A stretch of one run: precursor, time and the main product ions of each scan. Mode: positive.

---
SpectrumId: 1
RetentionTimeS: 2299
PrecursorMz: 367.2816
data:
  367.2811: 1.000
  365.1458: 0.412
  365.1878: 0.262
  365.2666: 0.251
  365.3885: 0.240
  274.8617: 0.176
  350.1941: 0.176
  228.1477: 0.172
  323.3932: 0.172
  135.9700: 0.169
  323.7116: 0.169
  364.2564: 0.165
  105.0678: 0.161
  188.1037: 0.157
  240.1932: 0.154
  327.2209: 0.154
  237.1788: 0.150
  163.1452: 0.146
  255.3186: 0.146
  135.1202: 0.135
  150.0635: 0.131
  350.1680: 0.127
  365.2352: 0.124
  171.0298: 0.120
  307.2621: 0.116
  353.2602: 0.109
  321.1403: 0.105
  326.1711: 0.105

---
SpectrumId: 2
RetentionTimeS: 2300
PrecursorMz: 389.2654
data:
  389.2672: 1.000
  387.2987: 0.242
  387.2469: 0.171
  234.1409: 0.148
  250.1774: 0.145
  108.0386: 0.142
  136.0721: 0.122
  149.1342: 0.120
  373.3047: 0.120
  374.2891: 0.114
  343.2171: 0.108
  372.3561: 0.108
  387.2003: 0.108
  204.0902: 0.105
  123.0431: 0.103
  245.1973: 0.103
  387.1428: 0.097
  232.1275: 0.094
  130.9976: 0.088
  152.0239: 0.088
  352.4197: 0.088
  218.2564: 0.085
  386.2893: 0.085
  222.2412: 0.083
  304.0830: 0.083
  385.0978: 0.083
  315.1521: 0.077
  329.2425: 0.074

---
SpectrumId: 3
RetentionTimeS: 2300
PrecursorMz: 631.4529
data:
  631.4557: 1.000
  613.4406: 0.425
  629.4390: 0.328
  302.2453: 0.286
  351.2516: 0.244
  335.2223: 0.201
  469.3145: 0.195
  629.4993: 0.192
  239.0880: 0.182
  242.1547: 0.172
  329.0909: 0.169
  155.1444: 0.166
  269.0791: 0.162
  353.2577: 0.162
  611.4545: 0.153
  321.2580: 0.149
  623.4938: 0.149
  627.4185: 0.149
  451.3030: 0.146
  489.3964: 0.146
  629.3130: 0.146
  229.2908: 0.143
  235.1372: 0.143
  271.2629: 0.143
  336.2132: 0.140
  354.2292: 0.140
  629.3595: 0.140
  629.9019: 0.136

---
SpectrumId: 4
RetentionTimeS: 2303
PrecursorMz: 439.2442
data:
  439.2471: 1.000
  327.1937: 0.433
  218.1591: 0.163
  437.2094: 0.135
  437.2495: 0.119
  436.3021: 0.104
  126.0572: 0.096
  244.2075: 0.096
  423.3715: 0.096
  325.1837: 0.093
  310.2628: 0.085
  416.7352: 0.085
  220.1613: 0.083
  255.7571: 0.083
  221.9829: 0.081
  248.1206: 0.081
  267.0922: 0.081
  70.0469: 0.080
  179.1001: 0.080
  418.3202: 0.080
  100.1083: 0.078
  189.0539: 0.078
  344.2711: 0.078
  428.2513: 0.078
  437.2962: 0.078
  219.1622: 0.076
  131.0907: 0.074
  175.1087: 0.074

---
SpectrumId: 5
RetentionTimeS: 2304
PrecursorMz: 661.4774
data:
  661.4811: 1.000
  439.2009: 0.246
  659.5184: 0.238
  496.2655: 0.193
  366.3065: 0.191
  658.5150: 0.180
  659.5934: 0.166
  333.2382: 0.143
  332.2807: 0.121
  280.1861: 0.111
  202.0862: 0.105
  359.2138: 0.105
  335.2876: 0.102
  345.0986: 0.102
  365.0918: 0.102
  202.1342: 0.100
  364.2524: 0.098
  659.3871: 0.098
  130.8928: 0.092
  361.2674: 0.092
  383.2808: 0.090
  591.4026: 0.090
  619.3879: 0.090
  657.5942: 0.090
  97.0652: 0.088
  570.3547: 0.088
  599.4980: 0.088
  657.4462: 0.088

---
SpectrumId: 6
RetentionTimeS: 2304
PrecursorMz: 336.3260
data:
  336.3248: 1.000
  319.3039: 0.797
  334.2442: 0.594
  71.0325: 0.482
  123.1180: 0.469
  184.1096: 0.434
  231.2221: 0.385
  249.1464: 0.364
  221.2281: 0.357
  227.2022: 0.357
  109.0954: 0.350
  125.1300: 0.343
  221.1837: 0.343
  235.2468: 0.343
  212.2133: 0.336
  114.0893: 0.329
  133.1047: 0.329
  153.1244: 0.329
  254.2444: 0.329
  320.3058: 0.329
  224.1064: 0.322
  256.1646: 0.322
  321.2970: 0.322
  269.2747: 0.315
  275.2079: 0.315
  301.2991: 0.308
  236.2545: 0.301
  263.1157: 0.301

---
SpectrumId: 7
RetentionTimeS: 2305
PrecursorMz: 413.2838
data:
  347.1969: 1.000
  413.2795: 0.914
  253.0260: 0.391
  411.2435: 0.358
  105.0657: 0.344
  235.1065: 0.344
  411.1231: 0.338
  136.1115: 0.318
  224.8728: 0.305
  410.2807: 0.298
  189.1662: 0.292
  411.2074: 0.292
  411.3641: 0.292
  183.2013: 0.285
  107.0896: 0.265
  411.2848: 0.258
  224.1069: 0.245
  301.1280: 0.245
  264.1556: 0.238
  354.3300: 0.238
  410.3975: 0.238
  137.0552: 0.232
  394.2729: 0.232
  347.2376: 0.225
  405.2083: 0.219
  185.1366: 0.212
  293.1297: 0.212
  342.1454: 0.212

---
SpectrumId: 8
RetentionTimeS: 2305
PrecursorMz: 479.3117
data:
  479.3142: 1.000
  477.3245: 0.482
  477.3987: 0.165
  239.1337: 0.128
  337.2002: 0.128
  270.2480: 0.124
  161.0887: 0.119
  204.1411: 0.119
  149.9537: 0.115
  437.3252: 0.115
  218.1503: 0.112
  456.1404: 0.112
  215.0854: 0.110
  284.2756: 0.110
  345.2240: 0.110
  415.0358: 0.108
  197.0894: 0.106
  292.8742: 0.106
  357.4177: 0.106
  313.1458: 0.103
  378.2275: 0.101
  402.9451: 0.101
  414.2744: 0.101
  440.1122: 0.096
  476.2760: 0.096
  132.0763: 0.094
  476.3924: 0.094
  156.0174: 0.092

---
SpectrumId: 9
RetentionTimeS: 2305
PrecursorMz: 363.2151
data:
  361.2408: 1.000
  307.1509: 0.869
  196.1169: 0.829
  104.9698: 0.685
  262.2226: 0.658
  193.0290: 0.618
  138.0558: 0.579
  217.0999: 0.579
  217.1398: 0.579
  138.9828: 0.566
  290.1304: 0.553
  333.1511: 0.540
  161.1392: 0.526
  197.0148: 0.526
  348.1978: 0.526
  361.1348: 0.526
  251.9639: 0.500
  329.2239: 0.500
  352.3707: 0.500
  122.9789: 0.474
  321.2254: 0.474
  361.2761: 0.461
  347.2224: 0.447
  305.2802: 0.434
  351.1061: 0.421
  253.0479: 0.382
  280.2325: 0.368
  309.1673: 0.329

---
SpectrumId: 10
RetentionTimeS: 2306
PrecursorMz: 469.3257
data:
  469.3292: 1.000
  467.3041: 0.538
  453.3327: 0.374
  411.1833: 0.298
  379.3191: 0.256
  399.0539: 0.235
  466.3001: 0.235
  467.4710: 0.231
  165.1658: 0.223
  149.0466: 0.210
  189.0868: 0.206
  190.1220: 0.206
  213.1297: 0.202
  253.1017: 0.202
  294.3089: 0.185
  363.7361: 0.185
  466.4051: 0.185
  65.0280: 0.181
  354.1950: 0.168
  158.0837: 0.164
  449.3155: 0.164
  185.1365: 0.160
  288.0709: 0.160
  438.0867: 0.160
  227.1241: 0.156
  316.3037: 0.156
  417.2552: 0.156
  312.3579: 0.151

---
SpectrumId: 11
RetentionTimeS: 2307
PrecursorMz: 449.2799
data:
  449.2791: 1.000
  431.2688: 0.521
  401.2237: 0.241
  416.2399: 0.228
  402.2237: 0.224
  434.2466: 0.176
  415.2358: 0.164
  373.1948: 0.148
  432.2754: 0.136
  387.2059: 0.134
  214.1181: 0.125
  188.1063: 0.120
  385.1909: 0.119
  433.2705: 0.119
  433.2431: 0.108
  388.2047: 0.102
  217.1426: 0.099
  403.2279: 0.099
  215.1350: 0.089
  231.1524: 0.085
  189.1166: 0.079
  158.1087: 0.077
  219.0855: 0.077
  153.0923: 0.074
  389.2299: 0.074
  216.1094: 0.073
  242.0553: 0.073
  347.1722: 0.073

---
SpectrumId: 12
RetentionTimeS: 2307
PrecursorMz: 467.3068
data:
  467.3052: 1.000
  447.2574: 0.604
  465.2740: 0.567
  432.2408: 0.344
  375.2026: 0.270
  465.3639: 0.270
  188.1062: 0.246
  365.1106: 0.246
  343.1539: 0.242
  190.1165: 0.237
  452.3677: 0.237
  403.2565: 0.228
  465.3237: 0.223
  171.1154: 0.219
  411.1833: 0.219
  438.4740: 0.209
  376.1802: 0.205
  376.2111: 0.205
  391.2082: 0.205
  315.2223: 0.200
  386.4528: 0.200
  364.1990: 0.195
  429.2604: 0.195
  435.2356: 0.195
  168.1030: 0.191
  217.1497: 0.191
  301.2106: 0.191
  404.2677: 0.191

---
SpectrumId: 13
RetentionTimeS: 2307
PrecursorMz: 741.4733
data:
  741.4715: 1.000
  347.1982: 0.293
  739.5082: 0.252
  415.1799: 0.231
  371.2434: 0.219
  225.0427: 0.208
  739.4658: 0.175
  267.1247: 0.162
  229.1339: 0.159
  191.1270: 0.157
  737.4918: 0.152
  413.2762: 0.149
  459.2907: 0.144
  185.1175: 0.141
  231.1282: 0.141
  738.4474: 0.141
  348.2049: 0.139
  463.3206: 0.139
  531.3953: 0.139
  400.2387: 0.136
  474.3862: 0.136
  164.0074: 0.134
  267.0337: 0.134
  267.0045: 0.129
  452.2450: 0.129
  167.1399: 0.126
  385.9095: 0.126
  239.0907: 0.123

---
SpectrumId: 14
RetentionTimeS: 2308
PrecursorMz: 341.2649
data:
  341.2661: 1.000
  339.2433: 0.413
  319.6555: 0.306
  149.0928: 0.281
  157.1075: 0.260
  185.1257: 0.255
  339.3037: 0.250
  93.0667: 0.240
  265.2169: 0.240
  137.0873: 0.230
  148.0842: 0.224
  174.1494: 0.224
  75.0816: 0.219
  183.1151: 0.219
  182.2280: 0.214
  131.0885: 0.209
  154.1351: 0.209
  223.0660: 0.209
  298.2785: 0.209
  339.2754: 0.209
  198.1499: 0.204
  203.1534: 0.204
  206.1524: 0.204
  295.2584: 0.204
  141.8677: 0.194
  300.1382: 0.189
  258.2730: 0.184
  173.9684: 0.179

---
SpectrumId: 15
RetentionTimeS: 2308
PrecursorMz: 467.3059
data:
  467.3011: 1.000
  465.2863: 0.309
  447.2645: 0.284
  417.2320: 0.200
  412.1924: 0.189
  419.2858: 0.189
  434.1369: 0.189
  190.1246: 0.182
  389.2315: 0.182
  182.1045: 0.178
  405.2722: 0.178
  334.1794: 0.175
  150.0658: 0.171
  241.1465: 0.171
  326.2176: 0.171
  363.0462: 0.171
  430.2625: 0.171
  454.9011: 0.171
  328.1423: 0.167
  344.8842: 0.167
  350.2013: 0.167
  203.1478: 0.164
  186.0904: 0.156
  202.1285: 0.156
  368.1917: 0.156
  384.2470: 0.156
  383.3859: 0.149
  221.1186: 0.146

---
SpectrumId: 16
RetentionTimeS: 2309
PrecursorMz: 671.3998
data:
  347.1963: 1.000
  671.4017: 0.207
  343.2168: 0.180
  348.1992: 0.140
  668.4473: 0.100
  669.4553: 0.095
  510.8514: 0.086
  184.0790: 0.085
  312.8609: 0.082
  433.1677: 0.081
  342.2189: 0.076
  344.2192: 0.075
  619.4026: 0.075
  669.4918: 0.075
  259.1592: 0.073
  333.2384: 0.072
  364.2713: 0.072
  465.2741: 0.069
  327.1127: 0.067
  376.3193: 0.066
  595.8171: 0.066
  601.5596: 0.066
  176.1447: 0.064
  497.3478: 0.064
  161.0585: 0.063
  323.7830: 0.063
  396.2064: 0.063
  544.3107: 0.063

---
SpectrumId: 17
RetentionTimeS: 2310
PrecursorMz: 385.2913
data:
  385.2921: 1.000
  383.2828: 0.118
  180.0811: 0.114
  382.2418: 0.112
  382.4094: 0.108
  123.1158: 0.104
  224.0623: 0.104
  383.2535: 0.104
  185.1203: 0.102
  338.1982: 0.102
  219.7927: 0.099
  164.9870: 0.095
  322.3066: 0.095
  233.1101: 0.093
  383.2107: 0.093
  123.0496: 0.091
  226.7497: 0.091
  231.1132: 0.091
  305.0268: 0.087
  379.7688: 0.087
  383.4171: 0.087
  382.3001: 0.085
  251.1848: 0.082
  335.3003: 0.082
  338.2787: 0.080
  307.2714: 0.078
  367.2726: 0.078
  303.0396: 0.076

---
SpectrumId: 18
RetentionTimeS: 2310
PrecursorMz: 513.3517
data:
  513.3564: 1.000
  511.3289: 0.730
  497.3213: 0.454
  510.3707: 0.434
  104.1138: 0.342
  504.3361: 0.335
  190.1166: 0.309
  289.1899: 0.309
  397.3038: 0.309
  218.1152: 0.303
  221.1170: 0.303
  265.1521: 0.303
  138.1354: 0.290
  252.1440: 0.283
  217.1059: 0.276
  257.2544: 0.276
  496.3322: 0.276
  249.1432: 0.270
  511.2562: 0.270
  181.0861: 0.263
  203.0287: 0.263
  297.1068: 0.263
  325.2090: 0.263
  416.2363: 0.263
  455.8816: 0.263
  511.4048: 0.263
  376.2653: 0.250
  495.4088: 0.250

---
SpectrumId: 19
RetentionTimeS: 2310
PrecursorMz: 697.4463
data:
  697.4495: 1.000
  695.4130: 0.850
  343.2204: 0.322
  694.3994: 0.297
  347.1961: 0.278
  575.5051: 0.271
  573.3416: 0.264
  312.9982: 0.249
  308.9087: 0.245
  641.3692: 0.223
  121.0982: 0.216
  184.0765: 0.212
  290.0323: 0.212
  519.3105: 0.183
  375.2937: 0.179
  429.1577: 0.179
  102.1223: 0.176
  271.0531: 0.176
  146.9754: 0.172
  311.2974: 0.165
  694.4998: 0.165
  357.1923: 0.161
  377.2343: 0.161
  554.3659: 0.161
  561.1251: 0.161
  82.9140: 0.157
  333.2421: 0.157
  422.2308: 0.157

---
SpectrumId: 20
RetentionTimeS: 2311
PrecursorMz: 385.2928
data:
  385.2923: 1.000
  383.1825: 0.203
  108.9418: 0.200
  217.1456: 0.200
  183.0103: 0.182
  316.2688: 0.182
  105.9483: 0.172
  179.8998: 0.168
  383.4173: 0.168
  215.1820: 0.154
  300.2211: 0.154
  257.2003: 0.151
  154.9958: 0.144
  367.3491: 0.144
  369.2767: 0.144
  372.1647: 0.137
  200.1232: 0.133
  159.9675: 0.126
  224.0743: 0.126
  210.0777: 0.123
  174.0918: 0.119
  202.1258: 0.119
  345.2318: 0.119
  253.1400: 0.109
  382.2265: 0.105
  383.3161: 0.105
  253.0639: 0.098
  367.3033: 0.091

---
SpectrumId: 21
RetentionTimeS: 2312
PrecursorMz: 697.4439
data:
  697.4453: 1.000
  695.4161: 0.297
  347.1991: 0.201
  299.0024: 0.139
  331.2049: 0.133
  344.2273: 0.133
  223.8213: 0.124
  96.0860: 0.113
  157.1002: 0.111
  694.5077: 0.107
  355.1880: 0.103
  368.2455: 0.103
  378.7542: 0.103
  393.3101: 0.103
  352.2628: 0.102
  517.3960: 0.098
  575.1708: 0.098
  367.2995: 0.096
  408.0400: 0.096
  109.0768: 0.094
  387.3452: 0.092
  443.2771: 0.092
  393.3417: 0.090
  490.8052: 0.090
  233.1801: 0.086
  573.3705: 0.086
  695.4791: 0.086
  185.0717: 0.085

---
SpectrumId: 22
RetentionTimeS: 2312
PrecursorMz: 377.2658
data:
  377.2667: 1.000
  375.2477: 0.147
  293.1292: 0.063
  354.3525: 0.050
  266.1150: 0.050
  119.0887: 0.046
  250.1269: 0.043
  282.7020: 0.043
  148.0770: 0.041
  362.2927: 0.041
  187.1555: 0.039
  294.1523: 0.039
  346.9078: 0.039
  202.1286: 0.038
  261.0840: 0.038
  271.9052: 0.038
  330.2355: 0.038
  232.2092: 0.037
  265.1490: 0.037
  342.9332: 0.037
  344.2309: 0.037
  253.1304: 0.036
  338.2313: 0.036
  100.0746: 0.035
  176.1078: 0.035
  79.0253: 0.034
  374.2542: 0.034
  203.0430: 0.033

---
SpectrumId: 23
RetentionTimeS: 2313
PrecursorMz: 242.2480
data:
  242.2480: 1.000
  240.1623: 0.130
  173.1824: 0.097
  212.1388: 0.090
  161.1368: 0.080
  102.0942: 0.074
  198.1136: 0.074
  201.8488: 0.074
  144.0866: 0.067
  192.0109: 0.065
  211.1196: 0.053
  190.9843: 0.038

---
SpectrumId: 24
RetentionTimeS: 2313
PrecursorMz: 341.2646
data:
  341.2645: 1.000
  172.1318: 0.210
  319.2468: 0.210
  171.1130: 0.195
  187.0712: 0.191
  115.0557: 0.180
  339.1464: 0.173
  260.1336: 0.162
  297.1823: 0.162
  339.2880: 0.158
  213.1648: 0.154
  299.9833: 0.154
  173.0855: 0.151
  196.1226: 0.151
  298.2771: 0.151
  339.3552: 0.151
  153.9698: 0.147
  169.1000: 0.147
  183.1152: 0.147
  199.1845: 0.147
  241.1528: 0.147
  149.1293: 0.143
  329.2314: 0.143
  262.2132: 0.140
  106.9970: 0.136
  297.3024: 0.132
  284.2692: 0.129
  309.2166: 0.125

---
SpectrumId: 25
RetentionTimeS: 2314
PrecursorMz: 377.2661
data:
  377.2671: 1.000
  375.2563: 0.046
  250.1187: 0.028
  362.0014: 0.021
  343.2262: 0.019
  375.2937: 0.019
  295.1527: 0.017
  57.9911: 0.017
  216.8336: 0.017
  313.2342: 0.016
  291.1243: 0.016
  133.1048: 0.015
  326.1138: 0.015
  177.1652: 0.015
  363.3081: 0.015
  150.0611: 0.015
  269.2227: 0.014
  271.1548: 0.014
  90.0013: 0.014
  306.1918: 0.014
  196.9592: 0.014
  207.9642: 0.013
  311.2415: 0.013
  374.0159: 0.013
  348.2206: 0.013
  237.1145: 0.012
  260.1401: 0.012
  258.1199: 0.012

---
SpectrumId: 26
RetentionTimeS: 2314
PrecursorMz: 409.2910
data:
  409.2934: 1.000
  407.2768: 0.580
  349.2713: 0.168
  406.2536: 0.123
  407.1820: 0.115
  348.2614: 0.106
  182.1235: 0.080
  176.1000: 0.072
  146.1174: 0.066
  189.1664: 0.062
  109.1059: 0.061
  175.9601: 0.061
  378.2900: 0.059
  109.0186: 0.058
  125.0990: 0.058
  367.9937: 0.058
  324.2487: 0.056
  406.3344: 0.056
  264.2592: 0.055
  237.8471: 0.054
  313.2553: 0.054
  253.0957: 0.052
  277.1682: 0.052
  393.2865: 0.052
  406.2983: 0.052
  160.1185: 0.051
  350.2686: 0.051
  263.0482: 0.049

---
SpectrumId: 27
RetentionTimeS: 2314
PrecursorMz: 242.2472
data:
  242.2485: 1.000
  129.1511: 0.217
  171.0948: 0.163
  197.1072: 0.160
  125.8788: 0.150
  130.1294: 0.150
  240.1594: 0.143
  229.1432: 0.140
  211.1309: 0.110
  202.0043: 0.107
  199.1172: 0.100
  239.1525: 0.097
  224.1369: 0.043
  166.2106: 0.037

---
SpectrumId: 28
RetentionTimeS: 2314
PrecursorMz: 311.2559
data:
  311.2560: 1.000
  309.1280: 0.468
  131.1000: 0.214
  147.1154: 0.211
  309.1803: 0.164
  258.0687: 0.161
  293.2525: 0.161
  240.9058: 0.157
  278.0331: 0.157
  288.2368: 0.146
  76.0551: 0.139
  267.1869: 0.132
  229.1432: 0.129
  264.1493: 0.121
  291.2634: 0.121
  292.7351: 0.121
  237.1911: 0.118
  309.2277: 0.118
  130.0137: 0.107
  258.0464: 0.107
  198.9993: 0.071
  257.8898: 0.029

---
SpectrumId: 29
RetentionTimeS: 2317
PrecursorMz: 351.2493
data:
  351.2501: 1.000
  337.2720: 0.464
  263.2313: 0.359
  165.1634: 0.326
  157.0602: 0.298
  180.0785: 0.298
  263.1545: 0.298
  127.1091: 0.282
  331.3056: 0.282
  349.3087: 0.282
  241.1867: 0.276
  135.1155: 0.265
  151.1496: 0.260
  133.1048: 0.249
  291.1784: 0.249
  179.1855: 0.243
  152.0827: 0.238
  149.1366: 0.232
  207.1790: 0.227
  349.1192: 0.227
  349.1860: 0.227
  104.8597: 0.221
  160.8063: 0.204
  163.1503: 0.204
  147.1178: 0.193
  333.1515: 0.188
  263.2553: 0.182
  279.1151: 0.182

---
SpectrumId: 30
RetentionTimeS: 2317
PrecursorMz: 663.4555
data:
  663.4631: 1.000
  661.4807: 0.717
  659.5129: 0.257
  383.1602: 0.250
  205.1456: 0.239
  551.3251: 0.225
  563.3513: 0.214
  448.9945: 0.207
  661.6032: 0.207
  330.1162: 0.192
  440.2070: 0.188
  93.0686: 0.181
  542.1601: 0.181
  440.3088: 0.177
  224.1338: 0.174
  619.3386: 0.170
  279.2381: 0.167
  398.2957: 0.159
  496.2594: 0.159
  184.0762: 0.156
  466.2853: 0.156
  615.1533: 0.156
  659.4266: 0.156
  237.0807: 0.152
  333.1841: 0.152
  361.2259: 0.152
  385.4255: 0.152
  607.3931: 0.152

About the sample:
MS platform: maXis
This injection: material: plant feed; dose: 10 mg per 100 uL; run type: medium control
Study: Autism MIA mouse model 20140808
MassIVE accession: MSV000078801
